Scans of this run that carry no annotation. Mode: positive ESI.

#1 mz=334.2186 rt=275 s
(93.0663; 654); (111.0846; 913); (117.0695; 814); (126.1324; 777); (129.0902; 604)
(149.0583; 530); (157.0875; 592); (163.1520; 296); (168.0920; 542); (172.0637; 851)
(172.0872; 419); (187.1148; 679); (189.1062; 432); (200.1248; 913); (205.1049; 382)
(227.1238; 715); (229.9246; 641); (233.1187; 579); (261.1906; 345); (272.1560; 654)
(279.2094; 407); (290.2176; 641); (293.1339; 999); (297.0919; 518); (297.1776; 506)
(299.1767; 395); (300.1837; 530); (317.1984; 567)

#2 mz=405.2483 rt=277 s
(99.0450; 619); (109.0325; 495); (121.0432; 599); (135.1147; 495); (139.0480; 495)
(172.1081; 457); (176.1108; 628); (177.0512; 438); (179.1391; 533); (189.1079; 599)
(206.1911; 495); (219.1335; 504); (221.0563; 533); (225.1091; 628); (226.2148; 999)
(227.2168; 533); (229.1446; 476); (241.2314; 466); (243.2177; 723); (244.0431; 438)
(274.0812; 447); (358.2002; 504); (369.2285; 428); (371.1830; 428); (382.7772; 476)
(385.1806; 542); (386.2113; 447); (403.2246; 476)

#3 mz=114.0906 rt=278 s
(100.8396; 51); (114.0904; 999)

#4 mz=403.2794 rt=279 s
(85.0612; 300); (101.0593; 318); (115.0714; 318); (139.1067; 260); (145.1183; 352)
(147.1154; 271); (155.1056; 341); (161.0590; 387); (179.1125; 329); (188.1387; 364)
(189.1298; 329); (209.1201; 300); (217.1019; 306); (226.2171; 999); (227.2212; 739)
(252.9329; 277); (259.0843; 318); (259.1739; 271); (267.1552; 260); (270.2456; 387)
(275.2047; 260); (287.1981; 312); (301.2112; 289); (337.2073; 306); (339.2034; 277)
(351.2104; 329); (357.7076; 318); (373.1120; 283)

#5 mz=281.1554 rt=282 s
(99.0410; 571); (107.0517; 632); (131.0822; 611); (133.0602; 693); (135.0984; 418)
(147.0815; 673); (165.0695; 561); (171.1131; 398); (173.0925; 438); (175.1096; 346)
(179.0671; 479); (181.0972; 377); (183.0849; 520); (187.1048; 877); (199.0771; 734)
(206.1624; 489); (207.0739; 336); (210.1288; 336); (211.0742; 999); (212.0856; 459)
(213.1011; 601); (219.1215; 357); (240.1179; 357); (244.2199; 367); (248.1123; 469)
(263.0056; 591); (263.1572; 357); (265.2348; 377)

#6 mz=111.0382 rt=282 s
(87.0045; 384); (90.5255; 999); (98.5148; 820); (99.0133; 523); (99.5124; 318)
(99.5302; 397)

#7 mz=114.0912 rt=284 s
(79.0529; 195); (91.9229; 75); (102.0287; 247); (108.0548; 166); (114.0890; 999)

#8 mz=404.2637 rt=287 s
(95.0831; 204); (99.0462; 346); (103.8724; 320); (113.0586; 204); (124.0802; 266)
(153.9219; 279); (170.1198; 212); (177.1306; 200); (188.1289; 999); (188.1632; 241)
(189.1188; 270); (213.1104; 204); (229.1506; 246); (257.0372; 200); (259.1674; 258)
(261.0911; 212); (283.2632; 254); (293.2042; 291); (335.9380; 229); (339.2252; 241)
(353.2660; 204); (358.2224; 212); (361.2767; 237); (361.3070; 270); (386.2961; 216)
(387.2604; 296); (395.1935; 204); (404.2632; 841)

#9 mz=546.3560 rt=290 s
(83.0490; 983); (95.0501; 753); (114.0903; 938); (158.0906; 830); (172.1341; 784)
(179.0751; 922); (188.1331; 968); (194.1186; 907); (199.1389; 876); (207.0797; 891)
(217.1603; 999); (245.0283; 815); (261.1424; 768); (266.9568; 753); (277.1966; 738)
(279.1993; 860); (294.9234; 753); (309.1298; 922); (314.2031; 876); (315.1023; 768)
(320.1899; 784); (327.2338; 860); (429.2095; 891); (449.2748; 968); (509.3017; 907)
(519.0064; 891); (527.1811; 784); (533.0763; 922)

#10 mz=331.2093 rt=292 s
(99.0785; 303); (101.0951; 363); (105.0690; 388); (107.0837; 315); (109.0988; 297)
(113.0965; 297); (123.1164; 424); (126.1345; 394); (141.0873; 369); (143.1057; 739)
(149.0589; 999); (154.0969; 388); (165.1282; 781); (171.0991; 672); (189.1128; 648)
(190.1124; 321); (217.0839; 472); (231.0591; 297); (259.2087; 303); (276.2011; 369)
(277.1501; 388); (277.1799; 333); (282.0764; 394); (295.1930; 315); (313.2034; 642)
(314.2064; 309); (315.2055; 345); (329.2128; 303)

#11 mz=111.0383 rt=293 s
(97.0275; 338); (98.5114; 999); (99.5318; 615); (108.5328; 369)

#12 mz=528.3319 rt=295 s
(85.0273; 745); (95.0094; 347); (109.0615; 323); (115.0329; 399); (121.0999; 323)
(127.1144; 341); (133.0865; 341); (135.0776; 341); (145.0479; 578); (153.0943; 323)
(163.0561; 924); (164.0597; 323); (169.1141; 352); (171.1346; 999); (183.0042; 329)
(183.0915; 312); (215.1815; 329); (219.1392; 352); (227.1806; 329); (303.1875; 335)
(317.1699; 335); (317.6551; 468); (349.2495; 312); (389.2328; 335); (441.2944; 329)
(471.1658; 370); (495.3249; 318); (511.2281; 323)

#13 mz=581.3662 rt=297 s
(109.0634; 672); (133.0852; 627); (134.0858; 654); (171.1376; 999); (182.0372; 490)
(195.0973; 536); (225.1087; 472); (225.1385; 645); (252.7996; 690); (306.1678; 472)
(349.2082; 672); (376.8452; 536); (442.2717; 599); (463.2562; 636); (492.2637; 481)
(501.2890; 545); (521.3226; 554); (540.5324; 481); (560.4427; 518); (563.2793; 618)
(564.3585; 636); (572.8569; 527); (573.4449; 781); (573.8734; 572); (575.3415; 527)
(576.3333; 518); (579.3387; 572); (581.3645; 554)

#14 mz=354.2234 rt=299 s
(127.1054; 128); (142.0480; 230); (161.0941; 166); (177.0828; 128); (183.1172; 183)
(185.1403; 128); (188.1278; 435); (210.1115; 141); (211.0894; 237); (213.1393; 192)
(225.0552; 173); (225.8851; 166); (235.1322; 179); (238.0738; 170); (241.1478; 150)
(249.1310; 179); (251.1684; 224); (289.2125; 160); (297.1500; 157); (309.1982; 122)
(325.8778; 128); (335.2312; 147); (337.2288; 186); (337.2653; 317); (340.1885; 150)
(341.2012; 176); (346.7536; 154); (354.2227; 999)

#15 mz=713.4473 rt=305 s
(117.0888; 315); (133.0843; 492); (134.0859; 320); (142.0432; 271); (155.0708; 261)
(171.1360; 999); (178.1133; 295); (203.1189; 305); (245.0469; 261); (267.1483; 266)
(300.2283; 261); (354.1592; 276); (354.2195; 674); (357.2298; 335); (370.1913; 320)
(380.2541; 290); (383.2242; 285); (449.2475; 354); (498.2914; 379); (522.3129; 325)
(563.3506; 359); (608.2269; 305); (684.2288; 315); (696.4192; 290); (704.9283; 753)
(707.9342; 335); (711.3870; 280); (713.4412; 502)

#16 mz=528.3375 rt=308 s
(95.0482; 483); (111.0826; 382); (113.0925; 436); (127.0356; 389); (145.0485; 831)
(146.0540; 932); (163.0586; 617); (171.1367; 999); (172.1394; 375); (179.0646; 396)
(193.1589; 362); (205.1278; 375); (215.1147; 369); (227.1659; 382); (229.1898; 342)
(239.0873; 349); (244.0648; 342); (284.1841; 342); (287.1509; 396); (305.1821; 382)
(325.1159; 442); (349.2555; 349); (373.2195; 456); (465.2432; 369); (470.7348; 402)
(493.3768; 355); (494.2029; 442); (510.3345; 469)

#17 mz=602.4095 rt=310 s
(89.0572; 81); (113.0628; 110); (133.0833; 189); (144.1096; 81); (171.1377; 999)
(172.1408; 88); (173.1423; 78); (191.1087; 132); (193.0731; 87); (249.1436; 96)
(249.2001; 91); (251.0992; 110); (261.1360; 111); (347.2463; 100); (348.2583; 85)
(374.8878; 135); (423.2054; 79); (434.2156; 78); (435.3057; 85); (445.2077; 100)
(458.2927; 78); (488.2852; 84); (516.1979; 85); (543.2958; 96); (569.7527; 105)
(585.3854; 196); (586.3869; 84); (602.4131; 312)

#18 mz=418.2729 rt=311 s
(125.0964; 277); (127.1174; 432); (128.1092; 290); (133.0842; 297); (153.1263; 466)
(164.0801; 290); (171.1372; 999); (182.0616; 351); (189.1105; 371); (200.0376; 459)
(201.0510; 331); (201.1102; 310); (212.1393; 351); (248.1218; 338); (271.1566; 283)
(280.1401; 466); (280.2566; 297); (287.1440; 304); (296.1435; 419); (297.1124; 283)
(304.1852; 283); (306.1717; 310); (313.0448; 277); (317.2195; 547); (322.1458; 419)
(338.0763; 405); (360.1477; 324); (410.2642; 364)

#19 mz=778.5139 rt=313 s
(127.1065; 144); (133.0864; 245); (146.9561; 168); (171.1382; 999); (171.1634; 156)
(172.1421; 230); (177.1151; 151); (178.0602; 127); (235.0285; 144); (250.2083; 127)
(259.1895; 135); (265.1635; 130); (279.1294; 154); (284.1837; 166); (304.2126; 130)
(305.1635; 175); (349.1193; 142); (365.2850; 146); (435.3220; 132); (510.0508; 219)
(534.2975; 137); (652.3231; 142); (728.0898; 130); (761.5060; 127); (762.4782; 146)
(776.1688; 135); (776.4513; 168); (778.5220; 526)

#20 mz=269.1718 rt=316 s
(111.1200; 67); (125.1340; 227); (149.1839; 21); (151.0764; 230); (159.1168; 159)
(209.1096; 184); (209.1959; 195); (235.0100; 237); (235.1289; 138); (236.1206; 85)
(237.2736; 241); (244.9844; 42); (245.0093; 53); (251.2027; 106); (267.1545; 78)
(269.1686; 999)

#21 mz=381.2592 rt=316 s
(89.0579; 888); (125.0939; 777); (133.0840; 874); (149.0552; 596); (151.0740; 666)
(155.1077; 735); (171.1441; 735); (195.1333; 652); (207.1366; 624); (223.0197; 582)
(245.9592; 610); (247.1298; 846); (248.0462; 527); (251.1303; 999); (269.1696; 846)
(271.0285; 777); (273.1895; 888); (274.1333; 707); (301.2414; 832); (310.2089; 527)
(313.1745; 513); (313.3399; 707); (319.2297; 596); (323.1236; 527); (363.2094; 652)
(363.3041; 819); (364.3146; 777); (379.2339; 610)

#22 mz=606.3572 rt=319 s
(81.0717; 620); (97.0999; 509); (99.0429; 999); (108.0899; 453); (121.0977; 684)
(133.0887; 481); (172.1418; 527); (186.9433; 574); (217.1250; 601); (225.1447; 537)
(227.1326; 472); (283.1793; 537); (287.1370; 444); (295.1247; 555); (337.0900; 426)
(343.1427; 416); (361.1479; 518); (376.2128; 509); (379.2379; 462); (401.0038; 426)
(414.2278; 564); (465.2211; 592); (476.1409; 444); (500.6042; 768); (504.2491; 509)
(509.2880; 435); (573.3262; 509); (595.6588; 546)

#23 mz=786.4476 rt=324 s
(122.0819; 21); (165.1358; 21); (171.1000; 21); (199.1702; 22); (215.1230; 23)
(252.3069; 23); (268.2623; 147); (269.2597; 22); (327.9911; 25); (335.6825; 21)
(344.8829; 24); (368.2010; 21); (371.2360; 39); (371.3240; 83); (372.3270; 34)
(375.2130; 25); (381.1060; 21); (415.2188; 24); (437.1922; 999); (437.2827; 23)
(438.1946; 206); (439.2002; 58); (784.1475; 21)

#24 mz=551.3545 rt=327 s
(140.0677; 905); (149.0747; 631); (173.1369; 481); (175.0972; 500); (177.1594; 566)
(199.1771; 999); (200.1767; 490); (213.1014; 490); (217.1005; 585); (280.0633; 528)
(349.1935; 528); (352.2014; 735); (359.1446; 566); (379.2687; 509); (404.7063; 547)
(433.1181; 566); (433.2091; 509); (435.7782; 500); (518.3585; 594); (525.1058; 603)
(527.0023; 518); (531.3010; 669); (534.3203; 613); (542.8737; 594); (543.8448; 509)
(548.7393; 537); (549.3426; 773); (549.3785; 886)

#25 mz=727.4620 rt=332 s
(89.0607; 340); (102.0670; 303); (129.0560; 307); (131.0647; 255); (132.0748; 247)
(141.0547; 259); (166.0980; 311); (177.1136; 291); (199.1674; 999); (199.2063; 271)
(200.1726; 222); (243.1153; 247); (308.2903; 291); (367.0161; 255); (393.2002; 255)
(456.7706; 275); (549.2896; 235); (609.3706; 230); (635.3826; 283); (649.8636; 275)
(680.4644; 239); (710.4465; 226); (718.9609; 388); (719.4630; 243); (721.4651; 243)
(721.7642; 243); (722.4158; 235); (727.4685; 239)

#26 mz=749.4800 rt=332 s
(111.0469; 361); (155.0659; 291); (177.1149; 328); (185.1620; 300); (199.1693; 999)
(200.1707; 713); (211.1011; 263); (211.1416; 295); (215.0854; 586); (217.1955; 286)
(225.1091; 295); (272.1724; 324); (315.8650; 281); (457.2763; 300); (524.3324; 300)
(558.9950; 263); (564.7957; 394); (610.3672; 272); (637.3215; 295); (733.4321; 277)
(740.9258; 263); (740.9632; 680); (741.0319; 286); (741.4626; 563); (741.5037; 295)
(741.9774; 375); (746.5021; 267); (747.4640; 361)

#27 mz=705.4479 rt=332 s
(81.0663; 139); (120.0826; 172); (181.0891; 146); (199.1688; 999); (200.1744; 295)
(221.1417; 146); (225.0820; 167); (232.0968; 136); (243.1182; 195); (279.2489; 231)
(280.2564; 144); (284.1870; 144); (309.0059; 175); (329.0793; 157); (334.2418; 162)
(390.2766; 136); (405.2945; 195); (480.9548; 146); (499.3950; 149); (544.2178; 159)
(589.0593; 205); (621.8931; 136); (656.7733; 216); (668.6663; 185); (696.4346; 247)
(696.9381; 252); (697.9470; 141); (700.4221; 167)

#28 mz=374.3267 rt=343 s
(95.0849; 143); (103.0372; 128); (119.0935; 179); (141.0924; 112); (143.1138; 164)
(144.1072; 120); (149.0600; 146); (177.1357; 146); (186.2211; 138); (189.1132; 115)
(193.1062; 138); (205.9141; 112); (255.2311; 999); (255.7796; 118); (256.2363; 330)
(257.2398; 133); (268.2672; 118); (275.1978; 156); (278.2235; 125); (292.2009; 130)
(313.2452; 164); (329.2093; 138); (340.6726; 140); (356.2522; 146); (359.1372; 158)
(362.8954; 146); (372.3069; 212); (374.3216; 805)

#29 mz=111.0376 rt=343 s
(88.0236; 999); (97.0215; 858); (99.0053; 692); (99.0746; 77); (111.0342; 884)

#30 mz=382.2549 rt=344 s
(80.9465; 131); (89.0581; 182); (123.0834; 127); (149.0918; 91); (173.9567; 93)
(189.1378; 113); (205.1902; 85); (209.0812; 113); (210.1374; 89); (214.9745; 91)
(221.1152; 129); (234.1030; 109); (234.1426; 129); (283.0623; 87); (295.2000; 141)
(316.2359; 121); (321.1653; 101); (322.9704; 107); (341.2453; 103); (344.1120; 113)
(353.8563; 89); (359.1373; 87); (364.2867; 101); (379.9546; 149); (380.1910; 105)
(380.2220; 184); (380.2530; 95); (382.2559; 999)

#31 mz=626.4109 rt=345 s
(89.0543; 129); (111.0803; 134); (140.0812; 151); (151.0693; 139); (199.1688; 999)
(200.1714; 430); (221.1596; 136); (241.1478; 146); (243.1493; 182); (245.0594; 124)
(277.2197; 117); (283.1891; 129); (293.2121; 129); (309.1878; 122); (313.2382; 131)
(327.2393; 117); (334.1220; 143); (335.2130; 119); (339.2029; 124); (359.1825; 163)
(367.1454; 129); (372.2174; 134); (411.1063; 122); (583.1497; 143); (589.3636; 122)
(591.3439; 129); (609.3877; 416); (626.4053; 316)

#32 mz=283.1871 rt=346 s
(109.1030; 180); (119.0872; 226); (149.0918; 187); (195.1336; 137); (222.1866; 155)
(223.0497; 205); (229.1053; 216); (233.0518; 205); (239.1824; 187); (240.9164; 104)
(241.0213; 201); (242.2914; 90); (242.7929; 43); (249.1844; 165); (249.9161; 162)
(257.0976; 140); (259.0808; 234); (261.8881; 90); (266.2491; 172); (283.1885; 999)

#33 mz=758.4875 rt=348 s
(127.1077; 188); (130.0539; 207); (155.0708; 165); (191.1417; 150); (199.1685; 999)
(200.1732; 232); (217.1105; 220); (221.0060; 153); (277.1736; 185); (282.1434; 159)
(287.1272; 162); (291.1904; 159); (323.1492; 162); (347.2242; 242); (349.1642; 194)
(367.1473; 235); (383.2598; 172); (396.2730; 162); (437.1534; 156); (444.1095; 153)
(499.2756; 153); (693.3750; 178); (713.3665; 185); (738.4097; 159); (741.4628; 430)
(745.5048; 204); (755.3597; 194); (758.4844; 569)

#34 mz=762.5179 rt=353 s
(89.0618; 758); (95.0869; 632); (117.0866; 758); (125.0496; 551); (177.0589; 678)
(199.1729; 724); (200.1741; 769); (202.0386; 609); (219.1567; 712); (250.1989; 999)
(285.1362; 551); (292.1747; 586); (318.3107; 563); (333.1960; 574); (361.2801; 735)
(401.2386; 689); (403.3399; 643); (415.2276; 632); (419.1703; 724); (421.1832; 632)
(467.1224; 678); (518.3179; 620); (599.8579; 586); (610.3125; 655); (717.8114; 643)
(760.3005; 769); (760.4774; 597); (760.5659; 586)

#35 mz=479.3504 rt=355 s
(96.0840; 132); (97.9244; 147); (118.0848; 145); (121.0737; 186); (125.0964; 147)
(155.1377; 163); (156.1644; 126); (171.0820; 126); (193.1201; 132); (199.1686; 230)
(203.0970; 199); (225.1568; 139); (273.1341; 157); (284.0801; 126); (292.1987; 142)
(296.2945; 999); (297.0919; 150); (297.2968; 392); (297.3401; 139); (298.3061; 147)
(301.1729; 132); (324.6811; 142); (377.2239; 132); (382.9092; 145); (419.2683; 150)
(437.1201; 168); (446.2837; 139); (479.3492; 449)

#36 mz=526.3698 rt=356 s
(99.0667; 705); (125.0564; 627); (125.0986; 615); (127.1144; 589); (153.1361; 525)
(155.1080; 999); (173.0952; 500); (181.0865; 589); (231.2074; 538); (245.1684; 756)
(249.0558; 551); (281.1326; 743); (294.1559; 832); (297.2358; 730); (335.1805; 768)
(341.2528; 692); (368.1938; 551); (399.3458; 627); (420.1765; 577); (459.0761; 500)
(467.0713; 640); (467.2990; 564); (476.2801; 589); (491.2990; 781); (491.3739; 615)
(499.3155; 589); (503.2188; 743); (524.3797; 640)

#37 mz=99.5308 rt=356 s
(88.0255; 402); (90.5255; 999); (97.0099; 444)

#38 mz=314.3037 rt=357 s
(83.0835; 418); (103.0393; 720); (109.8623; 569); (123.1165; 801); (133.1028; 558)
(149.0571; 999); (151.0522; 871); (164.1591; 430); (186.0964; 732); (203.1792; 441)
(215.1845; 627); (225.2135; 674); (229.0904; 453); (261.2645; 662); (266.2860; 825)
(267.2297; 523); (273.0717; 418); (277.2199; 546); (278.2852; 581); (279.2559; 476)
(281.2126; 488); (281.2493; 523); (295.1796; 534); (296.2916; 929); (297.2945; 837)
(299.2304; 465); (309.0691; 511); (312.3015; 581)

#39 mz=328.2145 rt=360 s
(85.1039; 459); (110.1040; 363); (117.0521; 311); (135.1214; 548); (152.0579; 303)
(169.1914; 666); (170.1937; 496); (179.0989; 340); (189.1103; 303); (199.1527; 274)
(231.2320; 910); (232.2286; 459); (240.9070; 207); (244.1265; 274); (248.2574; 999)
(249.2583; 414); (250.1799; 503); (250.8659; 266); (251.0385; 244); (253.2076; 496)
(254.2177; 392); (255.2361; 451); (266.2197; 311); (269.1730; 266); (282.3234; 525)
(291.1968; 451); (309.1281; 296); (326.1432; 488)

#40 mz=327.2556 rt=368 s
(117.0523; 419); (118.0611; 508); (121.1066; 446); (135.0731; 392); (163.8893; 54)
(171.0119; 410); (209.1964; 161); (211.1705; 401); (223.1301; 330); (227.1269; 606)
(232.2576; 526); (233.0520; 740); (245.0876; 482); (291.1973; 464); (303.1808; 410)
(308.9434; 392); (310.3006; 722); (311.2293; 535); (325.2361; 223); (327.2556; 999)

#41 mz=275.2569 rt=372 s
(89.0561; 488); (96.0897; 353); (107.0693; 390); (123.0833; 616); (146.0490; 45)
(170.1964; 98); (198.0350; 323); (199.1471; 105); (211.1471; 353); (214.9219; 255)
(223.2129; 255); (231.1635; 999); (239.1700; 346); (239.2007; 83); (258.9879; 278)

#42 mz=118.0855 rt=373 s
(100.0186; 204); (118.0870; 999)

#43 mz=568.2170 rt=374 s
(93.0719; 255); (99.0488; 263); (105.0323; 203); (109.0655; 195); (134.9943; 218)
(135.0382; 218); (149.0593; 999); (163.1111; 184); (165.0872; 248); (187.0574; 214)
(193.0872; 304); (195.0890; 195); (203.1449; 207); (222.1360; 188); (229.1382; 225)
(239.1606; 218); (253.1063; 252); (271.1300; 210); (281.2455; 222); (293.1879; 267)
(325.1028; 274); (341.0965; 353); (341.1251; 207); (371.2217; 195); (372.1671; 184)
(411.1825; 188); (474.2555; 192); (565.3902; 207)

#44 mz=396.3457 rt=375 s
(95.0849; 244); (97.0959; 215); (107.9618; 215); (109.1029; 263); (121.1042; 239)
(125.0807; 239); (163.0832; 344); (188.0702; 363); (229.1532; 253); (245.2308; 287)
(268.1563; 210); (271.1726; 253); (279.7440; 220); (297.2379; 296); (298.2404; 234)
(299.2437; 253); (307.2660; 927); (320.2038; 234); (326.1252; 325); (330.2125; 220)
(335.2164; 205); (360.7323; 277); (379.3228; 229); (380.3238; 277); (394.2411; 215)
(394.2986; 406); (394.3476; 325); (396.3460; 999)

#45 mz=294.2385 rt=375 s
(88.0683; 662); (93.0661; 315); (109.1029; 706); (132.0632; 478); (137.1020; 326)
(149.1305; 337); (151.1082; 999); (161.1343; 402); (162.1326; 500); (179.1369; 619)
(180.1459; 554); (181.1279; 510); (203.1024; 586); (208.9718; 380); (241.1847; 586)
(267.0701; 510); (274.1532; 597); (277.1874; 358); (277.2004; 619); (277.2426; 228)

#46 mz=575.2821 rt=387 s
(90.0626; 46); (99.1161; 66); (125.0963; 43); (133.0887; 45); (140.0365; 52)
(177.1138; 43); (199.1163; 52); (207.1654; 45); (243.1244; 54); (253.1697; 43)
(265.1586; 60); (288.9285; 48); (305.2156; 49); (339.2321; 44); (343.2237; 53)
(343.2532; 46); (455.3378; 94); (481.3647; 44); (487.2444; 53); (495.3287; 44)
(495.3865; 95); (496.3821; 52); (496.4116; 52); (525.2382; 46); (537.3945; 55)
(556.2718; 46); (573.3305; 52); (575.2814; 999)

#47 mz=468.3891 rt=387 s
(122.0995; 417); (133.0818; 615); (134.1112; 834); (188.1261; 582); (197.0962; 450)
(203.1733; 494); (206.1280; 505); (220.9408; 571); (222.9576; 461); (227.2002; 856)
(228.2034; 549); (267.2425; 680); (279.1427; 439); (285.1027; 461); (297.2184; 593)
(313.2100; 450); (318.2824; 450); (327.1673; 714); (336.1818; 560); (386.3046; 538)
(412.3082; 428); (415.2803; 670); (451.1539; 538); (451.3598; 999); (452.3581; 702)
(457.1526; 494); (461.8400; 659); (468.3825; 593)

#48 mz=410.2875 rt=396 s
(126.9844; 216); (129.0582; 203); (135.9037; 211); (155.0856; 270); (157.1223; 79)
(163.0834; 203); (188.1304; 261); (190.1562; 195); (235.8217; 79); (253.7997; 87)
(254.2115; 145); (280.2266; 83); (289.1585; 182); (309.1703; 149); (311.2522; 564)
(314.0938; 79); (321.1617; 129); (325.1355; 79); (344.1784; 191); (350.1454; 124)
(377.0771; 174); (386.0352; 199); (391.2710; 182); (391.3890; 120); (393.3342; 253)
(405.9994; 141); (408.2777; 141); (410.2857; 999)

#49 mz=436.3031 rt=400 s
(104.0669; 135); (126.0587; 152); (129.0506; 109); (136.0729; 129); (157.0849; 111)
(194.9004; 140); (201.1468; 107); (210.1063; 137); (223.1507; 103); (226.0913; 125)
(228.9579; 103); (239.1516; 123); (258.8697; 107); (268.1598; 113); (271.2285; 150)
(298.6940; 121); (308.1993; 113); (328.7298; 131); (333.2941; 105); (355.2827; 745)
(356.2898; 172); (374.9878; 100); (400.2002; 154); (401.2976; 109); (403.2881; 140)
(403.3401; 109); (434.2944; 123); (436.3031; 999)

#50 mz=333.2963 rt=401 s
(85.1014; 774); (89.0675; 475); (93.0682; 395); (95.0850; 475); (105.0671; 379)
(107.0673; 516); (107.0817; 298); (123.1165; 524); (149.0596; 999); (149.1307; 362)
(151.1109; 290); (169.1555; 491); (185.1566; 306); (205.1935; 346); (206.1938; 362)
(207.1998; 379); (218.8421; 346); (223.2018; 427); (241.2158; 427); (242.2265; 379)
(273.2293; 427); (275.0792; 403); (296.2837; 467); (297.2378; 379); (315.2480; 443)
(317.1275; 419); (331.1708; 298); (331.2251; 282)

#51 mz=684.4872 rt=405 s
(87.0416; 178); (111.0783; 190); (133.0858; 510); (140.0672; 205); (157.1024; 214)
(177.0855; 184); (177.1188; 229); (191.1746; 184); (235.1353; 199); (253.2172; 999)
(254.2401; 208); (281.2450; 365); (283.2632; 181); (285.1801; 205); (325.2258; 181)
(327.2034; 193); (350.1975; 217); (381.2150; 199); (383.2771; 537); (384.1842; 232)
(385.1790; 429); (437.2448; 190); (644.4271; 196); (672.4476; 281); (673.4379; 193)
(674.9166; 465); (681.4117; 184); (684.4892; 507)

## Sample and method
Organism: Homo sapiens
Acquired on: maXis
Time: week 9
Clinical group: healthy
Treatment: personal products resumed
Material: skin swab, Face
Method: C18 positive ESI, maXis Q-TOF
Study: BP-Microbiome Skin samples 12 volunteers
